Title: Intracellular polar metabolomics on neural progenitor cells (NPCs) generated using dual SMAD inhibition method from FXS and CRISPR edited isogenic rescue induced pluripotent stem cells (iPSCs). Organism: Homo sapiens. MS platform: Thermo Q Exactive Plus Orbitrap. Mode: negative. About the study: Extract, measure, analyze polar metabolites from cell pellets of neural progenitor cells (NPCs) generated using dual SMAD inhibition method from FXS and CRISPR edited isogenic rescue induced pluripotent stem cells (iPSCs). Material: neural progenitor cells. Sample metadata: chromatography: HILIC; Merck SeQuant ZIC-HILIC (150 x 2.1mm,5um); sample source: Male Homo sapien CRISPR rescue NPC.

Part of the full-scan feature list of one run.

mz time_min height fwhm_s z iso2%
199.073 12.25 8.5e4 9 - -
185.046 12.25 8.5e4 13 - -
155.946 12.28 5.9e5 25 1 -
192.087 12.28 5.9e5 59 - -
233.924 12.28 3.9e5 25 1 -
234.921 12.28 2.6e5 24 - -
312.900 12.28 1.2e5 23 - -
174.954 12.30 9.8e5 26 - -
156.943 12.30 3.5e5 25 - -
293.176 12.30 2.2e5 71 1 -
110.975 12.30 1.2e5 74 - -
134.959 12.30 8.7e4 72 - -
319.064 12.35 1.1e5 7 - -
247.046 12.37 1.0e5 7 1 -
146.054 12.40 1.1e5 7 - -
134.041 12.40 1.0e5 23 - -
203.057 12.40 8.4e4 7 - -
153.029 12.40 8.4e4 17 - -
76.990 12.40 8.4e4 46 - -
76.003 12.42 1.0e5 14 - -
132.019 12.45 9.9e4 14 - -
122.043 12.45 8.8e4 87 - -
679.080 12.45 1.2e5 13 1 -
440.009 12.45 1.1e5 19 - -
302.038 12.47 3.1e5 16 - -
177.041 12.47 1.0e5 14 - -
240.041 12.47 1.0e5 11 - -
165.018 12.47 8.5e4 165 - -
150.055 12.47 8.2e4 116 - -
302.018 12.47 8.1e4 14 - -
380.029 12.49 9.2e5 14 1 -
362.019 12.49 4.0e5 14 - -
128.526 12.49 3.1e5 10 - -
80.016 12.49 2.4e5 16 - -
441.985 12.49 1.7e5 13 - -
75.513 12.49 1.3e5 16 - -
258.062 12.49 1.1e5 13 - -
685.091 12.49 1.0e5 16 - -
423.040 12.49 1.0e5 20 - -
170.081 12.49 8.2e4 259 - -
641.133 12.50 7.9e5 10 1 7
663.116 12.52 7.9e5 12 1 4
196.061 12.52 7.2e5 17 - -
172.061 12.52 6.3e5 14 - -
146.045 12.52 5.4e5 20 - -
173.008 12.52 4.3e5 17 - -
342.032 12.52 1.7e5 16 1 -
137.531 12.52 1.2e5 12 - -
501.017 12.52 1.0e5 20 - -
152.071 12.52 8.8e4 66 - -
398.039 12.52 8.7e4 16 - -
649.119 12.52 1.2e5 10 1 -
320.082 12.54 4.8e5 14 - -
424.036 12.54 4.0e5 19 - -
126.055 12.54 2.4e5 53 - -
419.988 12.54 2.2e5 12 - -
135.030 12.54 2.2e5 22 - -
94.003 12.54 1.9e5 14 - -
328.048 12.54 1.2e5 17 - -
140.045 12.54 1.1e5 10 - -
203.093 12.54 9.2e4 14 - -
176.082 12.54 8.0e4 19 - -
358.010 12.54 8.0e4 20 - -
95.012 12.57 1.5e5 116 - -
320.031 12.57 1.0e5 14 - -
112.011 12.57 9.2e4 22 - -
134.041 12.57 9.1e4 12 - -
320.055 12.57 7.8e5 13 1 -
342.044 12.61 7.0e5 20 1 3
502.014 12.61 4.4e5 18 1 -
458.007 12.61 1.2e5 19 1 -
364.026 12.61 9.3e4 22 - -
579.992 12.62 1.1e5 20 1 14
200.093 12.64 9.3e4 20 - -
133.050 12.66 5.8e5 29 1 -
76.003 12.66 1.5e5 4 - -
119.060 12.66 1.4e5 23 - -
98.035 12.66 1.2e5 26 - -
176.046 12.66 1.1e5 7 - -
155.045 12.66 1.0e5 51 - -
165.040 12.66 9.6e4 55 - -
336.899 12.66 8.0e4 114 1 -
339.200 12.67 1.9e5 19 1 -
484.880 12.69 6.5e5 15 1 -
311.169 12.69 4.8e5 19 1 -
234.914 12.69 1.0e5 19 - -
114.027 12.69 9.7e4 206 - -
74.992 12.71 4.2e5 45 - -
174.946 12.71 2.4e5 77 - -
562.858 12.71 2.0e5 13 1 23
265.148 12.71 1.4e5 205 1 -
252.924 12.72 1.1e5 16 - -
411.090 12.72 1.1e5 201 1 -
325.184 12.74 4.4e5 20 1 -
202.942 12.74 3.5e5 13 - -
297.153 12.74 1.9e5 19 - -
204.938 12.74 1.4e5 16 - -
486.877 12.74 1.2e5 16 - -
124.006 12.74 1.1e5 12 - -
110.975 12.74 9.8e4 184 - -
115.910 12.74 9.1e4 16 - -
319.064 12.74 8.7e4 24 - -
172.964 12.76 1.0e5 17 - -
229.954 12.76 9.5e4 13 - -
172.949 12.78 1.2e5 10 - -
109.941 12.78 8.4e4 19 - -
185.046 12.81 9.1e4 35 - -
190.061 12.81 7.9e4 14 - -
133.051 12.83 5.6e5 10 - -
172.969 12.83 1.4e5 87 - -
119.060 12.83 1.3e5 55 - -
117.927 12.83 1.2e5 64 - -
178.062 12.83 1.2e5 16 - -
172.950 12.86 1.4e5 12 - -
156.951 12.90 1.1e5 111 - -
158.071 12.90 1.1e5 36 - -
149.035 12.90 9.9e4 43 - -
133.050 12.93 6.3e5 69 - -
94.003 12.93 1.8e5 14 - -
213.089 12.93 1.6e5 19 - -
212.094 12.93 1.3e5 19 - -
172.964 12.93 1.3e5 17 - -
140.045 12.93 1.3e5 19 - -
161.082 12.93 1.2e5 36 - -
142.040 12.93 1.2e5 13 - -
151.061 12.93 1.2e5 17 - -
169.051 12.93 1.2e5 19 - -
162.077 12.93 1.2e5 35 - -
203.093 12.93 1.1e5 17 - -
154.061 12.93 1.1e5 30 - -
199.073 12.93 1.1e5 16 - -
76.003 12.93 1.1e5 9 - -
218.068 12.93 1.0e5 16 - -
132.019 12.93 1.0e5 35 - -
153.030 12.93 9.9e4 64 - -
177.041 12.93 9.8e4 17 - -
211.073 12.93 9.6e4 56 - -
191.093 12.93 9.6e4 17 - -
217.073 12.93 9.2e4 16 - -
137.046 12.93 8.6e4 14 - -
108.032 12.93 8.6e4 12 - -
182.046 12.93 8.1e4 6 - -
176.082 12.93 7.9e4 16 - -
195.085 12.98 2.0e5 23 - -
192.087 13.00 9.5e5 48 - -
174.961 13.00 2.9e5 195 - -
156.077 13.00 2.0e5 20 - -
272.883 13.00 1.7e5 58 - -
134.041 13.00 1.1e5 9 - -
369.198 13.00 2.1e5 13 1 -
155.946 13.02 7.6e5 189 - -
178.059 13.02 9.2e4 14 - -
347.070 13.02 9.0e4 16 - -
94.992 13.05 3.8e5 29 - -
174.101 13.05 9.0e4 19 - -
118.050 13.05 8.5e4 61 - -
233.924 13.07 5.3e5 184 - -
213.084 13.07 9.8e4 19 - -
134.051 13.07 9.2e4 26 - -
153.055 13.07 8.8e4 181 - -
193.090 13.07 8.0e4 33 - -
234.921 13.10 3.5e5 183 - -
134.041 13.10 9.9e4 14 - -
134.042 13.10 8.0e4 6 - -
74.992 13.12 4.2e5 22 - -
366.053 13.12 8.2e4 44 - -
172.965 13.17 1.2e5 13 - -
94.003 13.19 1.6e5 13 - -
137.046 13.19 8.4e4 13 - -
76.003 13.19 8.2e4 13 - -
167.057 13.19 8.0e4 58 - -
172.950 13.22 1.4e5 16 - -
134.041 13.22 1.0e5 9 - -
116.927 13.26 9.9e5 66 - -
195.905 13.26 2.3e5 62 - -
172.950 13.29 1.2e5 22 - -
134.053 13.34 1.0e5 7 - -
172.969 13.36 1.5e5 45 - -
94.003 13.36 1.1e5 10 - -
76.990 13.36 8.9e4 93 - -
142.040 13.36 8.3e4 22 - -
134.042 13.38 1.0e5 6 - -
152.001 13.43 7.0e5 6 - -
124.006 13.43 5.2e5 6 - -
237.091 13.43 2.8e5 3 - -
346.056 13.43 1.4e5 4 - -
134.041 13.43 1.1e5 9 - -
134.051 13.43 1.1e5 26 - -
267.066 13.43 1.0e5 4 - -
74.992 13.46 4.1e5 36 - -
94.992 13.50 4.5e5 7 - -
114.932 13.53 2.3e5 12 - -
172.051 13.58 8.3e4 10 - -
172.950 13.60 1.3e5 25 - -
94.976 13.60 1.2e5 6 - -
172.964 13.60 1.1e5 17 - -
94.992 13.65 5.0e5 9 - -
135.011 13.67 8.3e4 111 - -
370.869 13.72 3.4e5 189 1 -
134.051 13.72 1.1e5 36 - -
